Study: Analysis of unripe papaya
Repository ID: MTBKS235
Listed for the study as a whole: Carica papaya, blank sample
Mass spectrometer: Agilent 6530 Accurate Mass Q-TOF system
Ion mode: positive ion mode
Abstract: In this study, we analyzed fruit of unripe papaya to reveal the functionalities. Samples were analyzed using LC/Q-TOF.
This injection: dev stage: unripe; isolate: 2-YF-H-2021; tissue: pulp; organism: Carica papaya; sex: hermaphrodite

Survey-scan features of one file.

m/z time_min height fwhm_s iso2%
185.115 19.51 2.6e3 2 -
149.950 19.54 2.0e3 2 -
111.010 19.54 2.3e3 105 -
223.988 19.61 2.0e3 37 -
165.137 19.63 1.6e3 8 -
168.052 19.66 2.2e3 2 -
197.116 19.67 1.9e3 4 -
185.114 19.68 2.8e3 13 -
182.974 19.70 1.3e3 5 -
410.198 19.71 1.3e3 3 -
122.965 19.72 1.4e3 5 -
158.966 19.73 2.3e3 18 -
112.007 19.73 1.9e3 25 -
97.969 19.75 1.5e3 122 -
168.050 19.76 2.9e3 34 -
122.964 19.76 1.7e3 32 -
158.963 19.77 2.0e3 2 -
355.095 19.78 1.4e3 3 -
158.003 19.78 1.3e3 9 -
355.100 19.79 1.5e3 3 -
182.967 19.80 1.3e3 2 -
158.005 19.81 1.3e3 2 -
198.939 19.81 1.3e3 17 -
182.970 19.86 1.6e3 3 -
149.952 19.88 1.7e3 18 -
158.964 19.90 1.8e3 2 -
410.201 19.91 4.2e3 4 -
143.001 19.99 2.5e3 55 -
158.966 20.00 2.0e3 10 -
130.159 20.04 1.7e3 5 -
158.968 20.06 1.9e3 3 -
309.227 20.08 2.4e3 11 -
223.988 20.10 2.4e3 19 -
224.185 20.10 2.3e3 3 -
182.970 20.13 1.5e3 3 -
149.951 20.15 1.4e3 10 -
224.185 20.16 2.8e3 5 -
164.136 20.17 1.3e3 12 -
158.964 20.17 1.7e3 3 -
198.938 20.18 1.3e3 11 -
255.937 20.19 1.4e3 4 -
112.006 20.20 2.1e3 37 -
359.047 20.20 1.4e3 6 -
129.053 20.20 2.1e3 13 -
182.967 20.21 1.4e3 6 -
149.954 20.22 1.5e3 5 -
309.229 20.22 1.3e3 4 -
158.967 20.22 1.7e3 3 -
129.054 20.26 2.5e3 7 -
158.964 20.27 1.8e3 4 -
168.050 20.28 2.9e3 31 -
111.010 20.28 2.3e3 42 -
158.968 20.31 2.1e3 4 -
122.964 20.36 1.7e3 10 -
129.053 20.37 2.1e3 4 -
158.966 20.38 1.8e3 13 -
112.007 20.38 1.8e3 16 -
223.989 20.40 1.7e3 15 -
183.081 20.44 2.0e3 2 -
182.969 20.44 1.5e3 4 -
128.024 20.46 1.4e3 8 -
111.010 20.46 2.1e3 11 -
183.077 20.48 2.9e3 3 -
183.079 20.50 2.3e3 5 -
149.952 20.52 1.6e3 23 -
167.118 20.53 1.3e3 4 -
198.940 20.54 1.4e3 13 -
111.010 20.56 2.0e3 10 -
158.965 20.60 2.0e3 5 -
143.001 20.61 2.2e3 28 -
158.968 20.63 1.9e3 3 -
223.988 20.64 1.9e3 8 -
122.953 20.69 1.4e3 3 -
84.950 20.70 2.8e3 3 -
168.038 20.71 2.3e3 3 -
107.059 20.71 1.6e3 3 -
111.995 20.71 1.7e3 3 -
141.947 20.73 4.4e3 3 -
127.012 20.73 3.8e3 2 -
107.070 20.77 2.2e3 24 -
158.964 20.78 1.8e3 2 -
149.952 20.79 1.5e3 15 -
168.050 20.80 2.7e3 14 -
111.011 20.81 1.5e3 4 -
112.007 20.85 1.7e3 14 -
158.967 20.87 1.7e3 4 -
158.966 20.88 1.7e3 6 -
125.986 20.90 3.6e3 15 -
198.940 20.90 1.5e3 11 -
342.263 20.91 2.8e3 5 -
97.969 20.96 1.7e3 69 -
161.096 20.98 2.3e3 6 -
149.954 21.00 1.5e3 5 -
223.989 21.00 2.1e3 49 -
158.970 21.01 1.4e3 2 -
168.050 21.07 2.9e3 23 -
187.224 21.07 1.8e3 9 -
182.967 21.07 1.3e3 6 -
158.966 21.09 1.7e3 7 -
152.036 21.12 1.3e3 5 -
112.007 21.13 1.9e3 16 -
158.965 21.13 1.6e3 2 -
149.952 21.14 1.4e3 6 -
143.001 21.15 2.2e3 56 -
198.941 21.15 1.4e3 2 -
198.937 21.17 1.4e3 3 -
128.024 21.19 1.3e3 25 -
255.939 21.22 1.4e3 27 -
158.968 21.24 1.7e3 2 -
168.048 21.27 2.5e3 4 -
182.966 21.33 1.4e3 1 -
111.010 21.34 2.2e3 107 -
149.952 21.37 1.5e3 26 -
158.965 21.40 1.8e3 10 -
107.071 21.41 1.6e3 43 -
168.050 21.43 2.8e3 18 -
373.061 21.51 1.3e3 5 -
171.149 21.51 1.6e3 6 -
198.939 21.55 1.4e3 6 -
158.966 21.55 1.7e3 5 -
97.967 21.55 1.3e3 2 -
121.051 21.56 3.5e3 1 -
223.991 21.61 1.9e3 5 -
163.075 21.61 1.9e3 7 -
384.296 21.62 1.3e3 13 -
171.147 21.63 1.5e3 3 -
171.149 21.65 1.4e3 4 -
212.165 21.66 1.4e3 5 -
158.967 21.67 1.7e3 22 -
230.175 21.67 1.4e3 4 -
149.952 21.68 1.7e3 19 -
112.007 21.69 2.0e3 36 -
200.166 21.71 1.3e3 5 -
125.985 21.71 3.7e3 304 -
182.971 21.71 1.3e3 8 -
171.146 21.73 1.4e3 2 -
223.988 21.77 2.3e3 12 -
200.164 21.77 1.5e3 11 -
168.050 21.82 2.4e3 11 -
168.050 21.83 3.0e3 12 -
112.004 21.84 1.4e3 3 -
223.988 21.89 2.2e3 7 -
198.941 21.92 1.3e3 12 -
182.969 21.94 1.3e3 4 -
168.051 21.98 2.5e3 2 -
923.013 21.99 1.8e3 4 -
122.964 22.00 1.5e3 39 -
182.969 22.01 1.5e3 8 -
415.041 22.01 1.4e3 2 -
163.075 22.03 1.5e3 16 -
84.959 22.04 2.9e3 5 -
158.968 22.04 1.6e3 7 -
111.043 22.09 2.9e3 11 -
115.076 22.14 1.4e3 12 -
158.965 22.16 1.6e3 2 -
223.988 22.17 2.0e3 21 -
122.962 22.18 1.5e3 4 -
149.952 22.19 1.3e3 31 -
128.023 22.21 1.4e3 12 -
158.966 22.22 1.5e3 5 -
112.006 22.23 1.8e3 27 -
239.126 22.24 1.6e3 12 -
182.970 22.25 1.5e3 2 -
171.146 22.26 1.4e3 14 -
158.964 22.31 1.8e3 3 -
255.938 22.32 1.3e3 20 -
198.938 22.34 1.3e3 10 -
182.966 22.36 1.6e3 3 -
163.074 22.36 1.7e3 29 -
152.036 22.39 1.4e3 55 -
158.964 22.40 1.4e3 2 -
223.986 22.44 2.2e3 9 -
182.968 22.45 1.3e3 2 -
239.129 22.47 1.5e3 6 -
246.241 22.48 3.2e3 4 -
239.125 22.48 1.4e3 4 -
255.938 22.51 1.3e3 15 -
112.006 22.53 1.9e3 30 -
239.129 22.54 1.5e3 5 -
97.968 22.56 1.3e3 7 -
171.146 22.56 1.3e3 18 -
198.938 22.59 1.4e3 23 -
182.967 22.67 1.4e3 5 -
239.127 22.69 1.7e3 9 -
111.008 22.69 1.8e3 2 -
111.010 22.71 2.6e3 32 -
163.073 22.74 1.8e3 13 -
182.973 22.74 1.3e3 3 -
128.023 22.78 1.6e3 12 -
239.130 22.87 1.7e3 1 -
227.181 22.91 1.5e3 2 -
158.966 22.92 1.7e3 92 -
239.127 22.95 2.1e3 11 -
182.966 23.02 1.5e3 5 -
239.127 23.06 2.2e3 6 -
244.189 23.07 1.3e3 4 -
107.070 23.08 1.4e3 39 -
264.230 23.08 1.6e3 5 -
223.987 23.09 2.1e3 94 -
59.050 23.10 1.4e3 2 -
